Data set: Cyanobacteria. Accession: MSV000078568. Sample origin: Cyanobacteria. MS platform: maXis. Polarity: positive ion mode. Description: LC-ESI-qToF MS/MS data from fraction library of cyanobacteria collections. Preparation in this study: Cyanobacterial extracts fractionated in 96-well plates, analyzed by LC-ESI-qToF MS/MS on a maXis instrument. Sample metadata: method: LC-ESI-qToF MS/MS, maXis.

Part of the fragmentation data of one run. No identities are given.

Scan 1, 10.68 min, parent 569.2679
226.9487, 100%
362.9253, 50%
294.9377, 43%
430.9089, 37%
501.3894, 21%
161.0998, 20%
294.3120, 19%
363.9395, 19%
522.5734, 18%
311.2011, 18%
139.0749, 17%
159.1185, 17%
432.9138, 17%
390.2664, 16%
227.9544, 16%
249.9764, 16%
365.8931, 15%
501.2173, 15%
531.2371, 15%
268.3002, 15%
317.0512, 15%
531.3838, 15%
184.2025, 14%
532.3566, 14%
502.3987, 14%
567.3624, 14%
143.0899, 14%
499.2835, 14%
303.0803, 13%
317.2071, 13%
483.1709, 13%
158.9649, 13%
320.8889, 13%
364.9232, 13%
161.1351, 13%
243.2092, 13%

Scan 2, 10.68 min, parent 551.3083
549.2829, 100%
481.2636, 73%
482.2502, 60%
509.3595, 52%
548.3633, 50%
144.0721, 46%
226.9537, 46%
508.5379, 46%
227.1291, 44%
548.4699, 44%
518.8414, 42%
488.8423, 41%
549.3138, 40%
232.0854, 39%
414.8661, 39%
232.9986, 38%
459.3056, 38%
210.1110, 37%
298.3432, 37%
282.3062, 37%
334.8228, 37%
137.1109, 36%
185.1001, 36%
216.0589, 36%
178.1184, 35%
534.3186, 35%
370.1833, 34%
385.1930, 34%
308.8819, 33%
191.1197, 32%
339.2901, 32%
383.2625, 32%
504.2528, 32%
548.2934, 32%
128.9515, 32%
158.9554, 32%

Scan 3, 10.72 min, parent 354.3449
284.2928, 100%
285.2966, 38%
314.1954, 27%
102.0890, 20%
227.1293, 20%
284.1011, 20%
78.0031, 19%
144.1009, 19%
144.1320, 19%
312.3290, 19%
352.3512, 19%
114.0923, 19%
132.0952, 19%
352.2385, 19%
275.1186, 17%

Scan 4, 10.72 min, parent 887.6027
441.2969, 100%
442.3043, 37%
469.3611, 20%
226.9459, 17%
815.5172, 11%
469.3143, 11%
443.3120, 10%
525.1513, 7%
814.5089, 7%
231.1015, 7%
470.3714, 7%
883.5802, 7%
714.9552, 6%
315.1525, 6%
457.2700, 6%
483.2850, 6%
835.4100, 6%
175.0779, 6%
452.3268, 6%
470.2928, 6%
457.3673, 6%
725.4847, 6%
735.4760, 6%
777.2886, 6%
459.3006, 5%
405.2054, 5%
703.2938, 5%
742.8434, 5%
840.9225, 5%
235.1021, 5%
566.8945, 5%
691.4354, 5%
214.0895, 5%
356.3806, 5%
458.3130, 5%
479.5482, 5%

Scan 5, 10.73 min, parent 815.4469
226.9509, 100%
441.2831, 84%
498.9156, 84%
812.4601, 81%
525.8309, 79%
427.2200, 78%
265.9688, 75%
472.9311, 75%
684.8643, 75%
515.8957, 72%
277.1718, 70%
501.3810, 70%
811.5959, 70%
749.3541, 69%
754.5645, 69%
448.2400, 66%
213.0050, 64%
325.0726, 64%
457.3649, 64%
620.9335, 64%
399.2207, 63%
441.3542, 63%
542.8890, 63%
660.8154, 63%
813.1555, 63%
447.2969, 60%
580.2590, 60%
811.3579, 60%
270.9827, 58%
315.1589, 58%
812.2762, 58%
405.2775, 57%
406.1873, 57%
342.3316, 55%
363.9284, 55%
369.2310, 55%

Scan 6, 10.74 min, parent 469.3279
265.9639, 100%
226.9538, 88%
467.2426, 87%
427.3498, 80%
467.3437, 73%
172.1149, 72%
428.3682, 64%
427.2817, 63%
392.2263, 61%
210.1081, 54%
133.1032, 52%
339.9318, 47%
413.1982, 46%
466.3889, 46%
467.5363, 46%
171.0367, 44%
244.2311, 44%
421.1387, 43%
466.4886, 43%
466.3159, 42%
139.1523, 41%
204.0869, 41%
271.1955, 41%
466.2391, 41%
371.1563, 40%
430.3095, 39%
451.3510, 39%
121.1059, 38%
267.1023, 38%
417.3703, 38%
466.2785, 38%
159.9654, 37%
268.9590, 37%
467.8260, 37%
467.3076, 37%
428.2896, 36%

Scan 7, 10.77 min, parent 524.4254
522.5887, 100%
457.3685, 55%
388.8546, 49%
490.8330, 40%
442.7974, 37%
185.9132, 34%
184.8783, 34%
287.1475, 33%
443.3544, 31%
130.1586, 31%
398.2428, 31%
483.3725, 31%
522.3936, 31%
243.9360, 30%
441.2936, 30%
447.3685, 30%
457.2274, 30%
459.1056, 30%
508.0804, 30%
521.4176, 30%
242.2763, 29%
292.2304, 29%
265.9591, 29%
482.3717, 29%
494.5338, 29%
268.2971, 28%
245.1339, 27%
431.2762, 27%
173.0881, 26%
320.9711, 26%
504.3202, 26%
288.1531, 25%
413.1985, 25%
520.3975, 24%
521.3738, 24%
279.1262, 23%

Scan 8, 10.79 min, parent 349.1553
346.3042, 100%
218.1686, 91%
177.1110, 89%
273.9879, 87%
149.1262, 84%
347.1325, 80%
315.1767, 78%
309.1935, 74%
347.1693, 73%
249.2191, 69%
347.0525, 67%
283.1094, 65%
144.0986, 64%
265.8586, 64%

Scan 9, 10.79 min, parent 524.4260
522.6020, 100%
483.3345, 44%
481.3526, 39%
353.2738, 38%
521.3689, 37%
151.1496, 35%
455.2905, 29%
428.2736, 28%
457.3690, 27%
522.3251, 26%
298.3401, 26%
235.1327, 25%
322.0879, 25%
199.0647, 24%
505.3173, 24%
522.7651, 24%
271.1302, 24%
388.8486, 23%
483.4077, 23%
150.1292, 23%
108.0890, 22%
265.9787, 22%
421.3964, 22%
455.1920, 22%
276.1559, 22%
486.2245, 22%
521.5878, 22%
356.2192, 21%
451.3078, 21%
456.8318, 21%
492.4125, 21%
249.9075, 21%
323.0384, 21%
407.3351, 21%
320.2587, 20%
456.3049, 20%

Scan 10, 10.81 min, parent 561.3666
493.2441, 100%
559.3022, 59%
559.3948, 42%
535.2852, 36%
558.5486, 33%
558.3597, 28%
330.8525, 27%
313.1986, 24%
353.2816, 24%
388.1241, 23%
558.4482, 23%
141.1642, 23%
434.2735, 23%
443.3299, 23%
229.1099, 22%
548.3365, 22%
108.0850, 21%
235.8688, 21%
284.1015, 20%
529.3231, 20%
303.2265, 20%
419.2594, 20%
475.3038, 20%
517.4205, 20%
185.0382, 19%
257.0826, 19%
517.2757, 19%
559.1611, 19%
434.1947, 18%
437.2639, 18%
206.1189, 18%
399.2604, 18%
433.1994, 18%
461.2242, 18%
521.3927, 18%
436.2661, 18%

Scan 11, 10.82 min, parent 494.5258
226.9508, 100%
227.1257, 71%
353.2704, 56%
362.9268, 42%
294.9411, 37%
491.2764, 36%
354.2996, 32%
456.3108, 32%
142.0568, 31%
200.0993, 31%
287.9644, 28%
457.3549, 28%
149.0608, 27%
170.0471, 27%
429.3329, 27%
452.4709, 27%
427.1959, 26%
492.2634, 26%
158.9615, 25%
213.7901, 25%
252.1175, 25%
395.1685, 25%
185.0409, 24%
336.2011, 24%
455.3113, 24%
491.3774, 24%
259.1187, 24%
286.3192, 24%
491.5392, 24%
267.8219, 23%
453.3606, 23%
436.3407, 23%
469.8086, 23%
399.7973, 22%
424.2566, 22%
455.1266, 22%

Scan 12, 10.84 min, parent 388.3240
184.8954, 100%
321.8699, 100%
149.0226, 93%
386.2466, 90%
322.9738, 78%
273.1881, 76%
182.9894, 72%
344.1820, 67%
217.0399, 62%
292.7646, 62%
283.1762, 60%
372.0732, 60%
371.2292, 55%
320.8619, 41%

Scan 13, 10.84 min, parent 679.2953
559.2667, 100%
677.4526, 35%
560.2773, 28%
677.5008, 24%
503.2481, 23%
549.2893, 22%
200.9543, 22%
578.2825, 21%
577.2765, 20%
587.2616, 20%
561.2839, 19%
430.9193, 18%
675.4929, 16%
677.4137, 16%
634.2950, 16%
550.2750, 15%
504.2507, 13%
593.2697, 13%
547.4554, 13%
546.0132, 13%
559.3619, 13%
605.3050, 13%
588.2811, 12%
336.9184, 12%
505.2410, 12%
521.3055, 12%
361.1024, 12%
488.2708, 12%
608.3846, 12%
541.2028, 11%
460.2340, 11%
479.0907, 11%
226.9523, 11%
394.2268, 11%
485.2261, 11%
633.3063, 11%

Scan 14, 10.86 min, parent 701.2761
430.9136, 100%
226.9510, 66%
657.2991, 48%
541.2188, 40%
656.2981, 37%
498.9021, 37%
509.1961, 34%
362.9277, 28%
158.9630, 22%
658.3049, 21%
566.8965, 19%
556.2429, 19%
699.4747, 17%
609.2473, 16%
557.2397, 15%
559.2708, 15%
599.2657, 15%
510.2007, 15%
698.4517, 15%
432.9169, 14%
659.3015, 14%
698.4985, 13%
611.2797, 13%
542.2177, 13%
540.2105, 12%
600.2620, 12%
601.2787, 12%
698.3979, 11%
227.9500, 11%
682.6596, 11%
294.9355, 10%
526.4297, 10%
656.8893, 10%
634.8706, 9%
556.3138, 9%
698.9958, 9%

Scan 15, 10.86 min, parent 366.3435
284.2944, 100%
285.2957, 54%
144.1657, 14%
286.3007, 14%
110.1008, 14%
184.8895, 12%
323.6685, 12%
111.0842, 11%
227.9506, 11%
159.9658, 11%
178.9855, 10%
364.2404, 10%
306.1570, 10%
102.0907, 9%
90.9766, 9%
191.1752, 9%
285.3414, 9%
346.1307, 9%
220.9326, 9%
252.8669, 9%
364.1657, 9%
350.2703, 8%
351.3398, 8%
301.1688, 7%

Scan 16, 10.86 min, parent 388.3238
252.8732, 100%
385.2971, 70%
234.9988, 57%
160.0464, 54%
384.6943, 53%
318.0838, 52%
122.0957, 51%
371.2270, 46%
258.0183, 45%
386.3155, 44%
184.8881, 41%
317.0697, 41%
386.2359, 41%
343.2200, 40%

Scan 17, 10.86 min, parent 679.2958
677.4877, 100%
559.2684, 80%
560.2647, 65%
464.2921, 39%
587.2620, 39%
503.2371, 37%
613.3325, 33%
649.3014, 28%
577.2768, 27%
559.3342, 27%
592.3134, 24%
435.2153, 23%
474.2369, 23%
251.1234, 23%
562.2803, 23%
633.3039, 22%
280.1382, 21%
641.4282, 20%
343.1242, 20%
454.3399, 20%
158.9558, 20%
321.9848, 20%
477.2165, 20%
642.4263, 20%
665.4858, 20%
150.1243, 19%
365.1105, 19%
595.4068, 19%
461.2276, 19%
550.2705, 19%
281.1915, 18%
567.3018, 18%
223.9534, 18%
486.1902, 18%
612.3428, 18%
166.1212, 18%

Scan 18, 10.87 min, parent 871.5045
457.3646, 100%
441.2957, 78%
593.2735, 63%
455.3114, 63%
456.3148, 49%
533.2560, 42%
534.2594, 40%
226.9512, 32%
592.2657, 30%
430.9157, 17%
508.5909, 15%
442.3027, 14%
227.9571, 14%
458.3726, 13%
868.5416, 13%
457.2747, 13%
596.2991, 13%
594.2781, 12%
460.2198, 12%
449.3452, 11%
595.2802, 10%
594.3311, 10%
435.3191, 10%
455.2767, 10%
495.2297, 10%
329.1719, 9%
780.4662, 9%
454.3145, 9%
566.8856, 9%
315.1514, 9%
406.9463, 9%
158.9656, 9%
358.2128, 9%
362.9367, 9%
431.9135, 9%
438.4868, 9%

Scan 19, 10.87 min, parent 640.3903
283.2581, 100%
226.9651, 70%
607.4048, 60%
637.4463, 60%
569.3033, 58%
638.3509, 58%
265.9712, 54%
573.5363, 54%
400.1198, 53%
224.1619, 50%
362.9188, 50%
419.2799, 50%
286.0971, 49%
519.3369, 49%
638.4968, 49%
301.2032, 48%
575.3245, 47%
316.1897, 46%
222.1497, 45%
228.9595, 45%
315.1807, 45%
383.2323, 45%
494.2605, 45%
160.0816, 44%
256.2348, 44%
569.3556, 44%
340.0427, 43%
221.1124, 42%
285.2698, 42%
610.2964, 42%
366.9566, 41%
420.8948, 41%
436.9396, 41%
456.3524, 41%
507.1445, 41%
573.3314, 41%

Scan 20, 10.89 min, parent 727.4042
313.2734, 100%
685.4344, 93%
190.1235, 72%
267.1296, 72%
226.9540, 71%
509.3211, 65%
651.4763, 65%
611.4240, 63%
419.2239, 57%
571.4039, 56%
592.8046, 55%
723.6066, 55%
321.3860, 54%
686.4412, 54%
725.8307, 54%
223.2072, 51%
318.8728, 51%
625.5754, 51%
658.4777, 51%
660.7925, 51%
702.1523, 51%
153.0544, 50%
233.1517, 50%
413.0910, 50%
455.1726, 50%
478.2570, 50%
524.8358, 50%
641.3743, 50%
383.2895, 49%
388.8468, 49%
687.4177, 49%
706.4821, 49%
723.4915, 49%
323.9128, 48%
343.1692, 48%
455.9582, 48%

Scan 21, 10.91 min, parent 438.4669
371.1589, 100%
230.1594, 86%
226.8361, 72%
371.8222, 71%
435.3817, 71%
215.2561, 64%
400.0524, 64%
265.9760, 63%
243.2909, 62%
170.1199, 59%
303.1575, 58%
242.2847, 55%
303.1921, 55%
383.3221, 55%
423.3477, 55%
184.9843, 54%
200.0882, 54%
395.3210, 54%
321.8552, 53%
372.1593, 53%
402.3918, 53%
199.1128, 51%
351.2096, 51%
434.3154, 51%
171.1257, 50%
315.1599, 50%

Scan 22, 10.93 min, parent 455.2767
452.4784, 100%
453.2808, 73%
453.4758, 63%
315.1473, 57%
320.8519, 52%
419.2550, 43%
412.3018, 42%
319.9954, 40%
453.3264, 40%
141.1215, 39%
414.2631, 39%
289.0944, 38%
394.3970, 37%
413.7166, 37%
309.2437, 36%
115.1190, 35%
453.2170, 33%
162.1041, 32%
312.3574, 32%
226.9482, 31%
389.1790, 31%
183.0999, 30%
420.2007, 30%
449.4796, 30%
452.2298, 30%
388.2022, 30%
214.1071, 29%
353.2872, 29%
367.1964, 29%
415.3167, 29%
128.1463, 28%
149.0121, 28%

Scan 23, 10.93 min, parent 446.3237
226.9501, 100%
443.3056, 95%
399.2482, 89%
243.9404, 69%
314.1638, 46%
107.9675, 43%
264.9284, 42%
443.2699, 39%
184.8893, 38%
426.6981, 38%
163.8695, 37%
407.3352, 37%
178.0841, 36%
444.2617, 35%
444.2949, 34%
381.2946, 32%
158.9606, 32%
403.3095, 32%
405.3204, 32%
376.8592, 31%
444.3570, 26%

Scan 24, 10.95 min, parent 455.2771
453.2081, 100%
453.3015, 96%
453.4808, 86%
452.4877, 58%
311.2332, 57%
352.2837, 57%
325.1303, 54%
158.9607, 51%
453.3586, 51%
128.1419, 50%
216.9317, 50%
384.6901, 48%
422.2916, 47%
419.2551, 46%
184.9082, 45%
309.2357, 45%
252.8749, 44%
410.3525, 44%
452.2759, 44%
175.0149, 41%
221.0596, 40%
234.9956, 40%
318.9819, 40%
329.1685, 40%
360.8533, 40%
371.1646, 40%
444.3860, 40%
452.1327, 40%
413.1746, 39%
453.5341, 39%
252.9077, 38%
385.0374, 38%
415.3068, 38%
315.1451, 37%
373.6988, 37%
320.8538, 36%

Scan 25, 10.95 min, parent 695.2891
593.2736, 100%
594.2761, 31%
503.2430, 26%
549.2840, 21%
504.2387, 14%
649.2955, 12%
693.4702, 8%
550.2866, 7%
596.3082, 6%
551.2886, 6%
575.2645, 6%
226.9546, 6%
650.3078, 6%
576.2695, 5%
491.2041, 5%
595.2872, 5%
479.2337, 5%
621.2992, 5%
651.3109, 4%
521.2944, 4%
471.3363, 4%
488.8782, 4%
693.2381, 4%
492.1973, 3%
422.2442, 3%
510.9192, 3%
449.2435, 3%
330.2410, 3%
475.3229, 3%
565.2449, 3%
172.1100, 3%
465.2122, 3%
404.9127, 3%

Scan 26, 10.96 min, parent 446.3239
443.2946, 100%
226.9514, 65%
210.1142, 58%
244.9503, 57%
263.9385, 53%
256.2091, 49%
443.2375, 48%
295.1870, 44%
399.2423, 44%
227.9638, 43%
403.2457, 43%
188.1063, 42%
158.9632, 41%
444.3256, 41%
90.9708, 40%
183.1135, 38%
275.0972, 38%
309.1378, 38%
197.0627, 37%
381.3032, 37%
156.1362, 36%
243.9407, 36%
310.8823, 36%
317.1616, 34%
341.1880, 34%
386.8002, 34%
407.1537, 34%

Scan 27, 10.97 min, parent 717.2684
543.2681, 100%
226.9503, 84%
615.2920, 77%
616.2899, 59%
470.2541, 45%
599.2537, 41%
587.2585, 40%
243.9393, 38%
615.2543, 38%
701.4826, 36%
515.8947, 34%
598.2536, 34%
218.1084, 33%
715.4199, 33%
322.1666, 32%
391.1126, 30%
527.3517, 30%
648.1876, 30%
686.0057, 30%
634.3423, 29%
341.1476, 27%
689.3214, 27%
386.3112, 27%
515.2457, 27%
363.1814, 26%
469.2566, 26%
509.3598, 26%
513.1895, 26%
442.8690, 26%
643.2805, 26%
122.1021, 25%
295.0981, 25%
464.3108, 25%
563.1387, 25%
200.9500, 24%
305.2426, 24%

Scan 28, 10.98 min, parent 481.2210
441.2951, 100%
442.2937, 37%
221.0861, 20%
479.4089, 20%
473.5069, 19%
312.0831, 18%
316.0958, 18%
181.1211, 17%
342.8952, 17%
439.3461, 17%
371.1721, 16%
183.2076, 16%
443.2970, 15%
141.1604, 15%
322.8739, 15%
347.3751, 14%
478.2204, 14%
345.2720, 13%
413.2593, 13%
439.3170, 13%
275.1649, 12%
397.1320, 12%
433.3225, 12%
443.3289, 12%
149.0169, 12%
434.3311, 12%
273.3099, 11%
315.1570, 11%
361.1442, 11%
364.8857, 11%
369.2121, 11%
441.3836, 11%
213.0458, 11%
383.2941, 11%
438.3416, 11%
446.2500, 11%

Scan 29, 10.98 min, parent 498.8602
226.9507, 100%
455.3124, 32%
158.9635, 30%
362.9272, 29%
456.3128, 17%
457.3192, 16%
497.3543, 15%
480.3492, 12%
188.0653, 12%
186.0652, 11%
497.2431, 11%
458.9433, 11%
429.3255, 10%
294.9442, 10%
457.1242, 10%
326.0600, 10%
319.1666, 9%
497.2886, 9%
384.1047, 9%
230.1186, 9%
359.1317, 8%
304.2317, 8%
463.7729, 8%
158.9430, 8%
496.3443, 8%
257.1908, 8%
108.0787, 8%
179.1797, 8%
252.9171, 8%
296.9397, 8%
364.9313, 7%
365.2468, 7%
424.1947, 7%
495.5686, 7%
294.9955, 7%
418.3998, 7%

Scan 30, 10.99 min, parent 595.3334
525.2859, 100%
320.8607, 79%
526.2933, 78%
593.6343, 76%
593.4285, 73%
416.2805, 71%
252.8799, 63%
390.8449, 59%
592.4467, 54%
45.9226, 53%
362.9217, 53%
243.1692, 52%
593.5916, 52%
325.0548, 50%
430.9141, 50%
185.0841, 48%
473.3597, 47%
526.8399, 47%
558.5068, 47%
310.3071, 46%
492.2581, 46%
562.3644, 45%
592.2593, 45%
136.1111, 44%
390.9786, 44%
457.3654, 44%
327.2755, 43%
431.3094, 43%
281.0076, 42%
283.3170, 42%
557.3413, 42%
593.3589, 42%
292.9725, 41%
287.3028, 40%
321.2386, 40%
419.1327, 40%

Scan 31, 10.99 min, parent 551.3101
465.2358, 100%
549.3412, 71%
528.7002, 62%
481.2604, 58%
547.8655, 50%
185.0841, 49%
548.3687, 49%
504.0167, 47%
493.4109, 45%
189.1638, 44%
549.4160, 44%
280.9876, 43%
155.0665, 42%
464.5102, 42%
122.0955, 41%
548.8533, 41%
111.1155, 39%
218.0994, 39%
282.3064, 39%
221.0920, 38%
303.0737, 38%
130.1541, 37%
156.0665, 37%
381.3257, 37%
549.4631, 37%
198.0890, 36%
255.1464, 36%
310.1844, 36%
324.0620, 36%
397.3382, 36%
482.2661, 36%
484.3705, 36%
231.0986, 35%
244.9564, 35%
518.8466, 35%
361.1895, 34%

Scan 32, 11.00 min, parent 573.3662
570.3200, 100%
571.3221, 79%
441.2967, 75%
570.4205, 73%
571.4157, 73%
529.3595, 48%
372.1542, 44%
303.2337, 43%
314.1322, 43%
301.2098, 42%
540.2642, 42%
390.1689, 41%
294.1761, 40%
440.1516, 40%
543.3069, 40%
571.4803, 40%
227.0875, 39%
447.2653, 39%
504.9465, 39%
570.7084, 39%
453.2715, 38%
469.3428, 38%
232.9049, 38%
293.1701, 38%
381.3142, 38%
433.4320, 38%
210.0364, 36%
232.9812, 36%
528.4810, 36%
237.1048, 35%
515.3586, 35%
159.1188, 34%
208.1347, 34%
354.8989, 34%
558.4742, 34%
571.8123, 34%

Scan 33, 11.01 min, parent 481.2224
441.2954, 100%
478.2773, 18%
446.2965, 17%
301.1684, 17%
325.0586, 17%
226.9346, 16%
307.1924, 16%
118.1206, 15%
423.2407, 15%
161.1228, 15%
216.9229, 15%
435.3603, 15%
479.3003, 15%
439.4423, 14%
479.2513, 14%
129.9818, 14%
274.1429, 14%
318.2965, 14%
350.1770, 14%
312.0727, 13%
367.1927, 13%
141.1618, 13%
275.1156, 13%
397.1441, 13%
399.1570, 13%
478.3991, 13%
172.9182, 13%
395.1324, 13%
441.3923, 13%
219.0997, 12%
355.8103, 12%
452.2343, 12%
462.3090, 12%
414.2641, 10%
442.2986, 8%

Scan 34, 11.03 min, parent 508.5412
441.2979, 100%
256.2946, 34%
227.1325, 26%
433.4908, 26%
469.3591, 25%
470.3682, 25%
270.3157, 23%
505.3825, 23%
179.8705, 22%
155.0693, 22%
288.9617, 21%
156.1812, 21%
381.1983, 21%
226.9561, 20%
425.1674, 20%
442.0203, 20%
463.3842, 20%
161.0549, 20%
229.1223, 20%
273.1757, 20%
284.3400, 20%
439.3555, 20%
464.3735, 20%
333.9508, 19%
173.0755, 19%
471.3501, 19%
367.2905, 18%
216.9174, 18%
442.3047, 18%
462.3483, 18%
468.3355, 18%
259.7825, 17%
284.2863, 17%
447.3066, 17%
254.2865, 17%

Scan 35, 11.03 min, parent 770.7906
226.9520, 100%
566.8827, 24%
158.9643, 22%
498.9031, 21%
265.9598, 13%
634.8737, 13%
362.9295, 12%
226.9200, 12%
430.9131, 11%
523.3306, 11%
227.9563, 10%
502.9464, 10%
587.3369, 9%
462.3140, 9%
768.6504, 9%
242.2027, 9%
537.2449, 9%
471.2162, 9%
473.3262, 9%
458.3100, 9%
461.1512, 9%
751.1382, 8%
162.0488, 8%
231.0780, 8%
547.2476, 8%
355.1844, 8%
496.2706, 8%
497.1713, 8%
641.4137, 8%
642.4540, 8%
267.0804, 8%
516.2452, 8%
567.3971, 8%
567.6483, 8%
304.1561, 8%
353.1101, 8%

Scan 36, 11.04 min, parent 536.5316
262.1431, 100%
284.1247, 51%
265.9594, 29%
533.3784, 18%
469.3577, 16%
226.9574, 16%
455.3098, 15%
178.1239, 13%
153.1428, 13%
239.0854, 13%
271.1210, 12%
362.9184, 12%
534.4814, 12%
190.0810, 12%
234.1483, 12%
284.2997, 12%
520.7712, 12%
283.1168, 11%
534.4446, 11%
150.1232, 11%
198.9809, 11%
373.9456, 11%
422.2433, 11%
277.1891, 11%
472.7810, 11%
489.7990, 11%
419.2070, 10%
214.1195, 10%
232.1438, 10%
254.2801, 10%
282.3120, 10%
336.9389, 10%
355.2107, 10%
471.8081, 10%
230.0719, 10%
296.3407, 10%

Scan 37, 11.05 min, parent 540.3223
284.1256, 100%
262.1432, 52%
538.5934, 15%
537.5758, 13%
336.9220, 13%
270.9794, 13%
178.1239, 11%
537.3408, 10%
234.1471, 9%
285.1288, 8%
458.9433, 8%
214.1159, 7%
226.9491, 7%
265.9657, 7%
108.0769, 7%
471.3716, 6%
263.1443, 6%
469.3705, 6%
145.0510, 6%
235.1455, 6%
212.2513, 5%
536.5732, 5%
538.3859, 5%
495.5244, 5%
538.3367, 5%
276.1533, 5%
129.9865, 4%
214.1483, 4%
523.4141, 4%
475.1286, 4%
470.3701, 4%
537.2310, 4%
184.8923, 4%
232.1953, 4%
427.8382, 4%
497.4109, 4%

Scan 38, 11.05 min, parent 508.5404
469.3716, 100%
227.1255, 78%
256.2654, 68%
306.8981, 65%
505.3394, 59%
441.3076, 54%
357.1745, 54%
485.8046, 51%
461.2836, 47%
451.7892, 45%
271.3166, 44%
307.1615, 44%
461.4246, 40%
483.3125, 40%
127.0364, 39%
226.9426, 39%
282.3138, 39%
506.3745, 39%
437.2255, 39%
438.2491, 39%
119.0807, 38%
221.1546, 38%
442.2461, 38%
505.4660, 38%
353.2614, 37%
421.2194, 36%
442.3042, 36%
495.2655, 35%
158.9685, 34%
199.1634, 34%
236.9919, 34%
284.3266, 34%
316.1495, 34%
350.1738, 34%
437.2010, 34%
474.3266, 34%

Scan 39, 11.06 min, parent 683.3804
681.5266, 100%
251.0511, 91%
613.3486, 89%
680.3488, 89%
265.9695, 86%
339.3499, 85%
135.0064, 83%
663.4442, 83%
260.0519, 80%
484.3322, 80%
681.3995, 79%
254.1056, 76%
277.1526, 76%
679.4928, 74%
515.8971, 73%
186.1199, 71%
275.1391, 71%
314.8808, 70%
633.5820, 70%
314.3338, 68%
399.2093, 68%
503.2989, 68%
543.4747, 68%
614.3349, 68%
616.8763, 68%
681.3535, 68%
207.1374, 67%
349.3254, 67%
381.2061, 67%
326.3446, 65%
430.3316, 65%
338.8956, 64%
479.3316, 64%
681.4423, 64%
188.0930, 62%
410.8572, 62%

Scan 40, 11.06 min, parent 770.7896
226.9509, 100%
430.9142, 54%
498.9011, 52%
158.9624, 43%
566.8842, 35%
634.8817, 34%
362.9260, 28%
567.8948, 25%
768.4769, 17%
227.9532, 16%
159.9710, 15%
228.9654, 14%
190.9581, 14%
509.3248, 14%
742.4875, 14%
750.5002, 13%
356.1187, 12%
433.2919, 12%
703.3981, 12%
174.1188, 12%
278.1871, 12%
498.9535, 12%
499.9034, 12%
514.8131, 12%
573.1366, 12%
499.2763, 12%
510.7942, 12%
563.8576, 12%
767.6301, 12%
289.2492, 11%
210.1175, 11%
237.2216, 11%
465.3349, 11%
633.4318, 11%
654.8822, 11%
689.3252, 11%
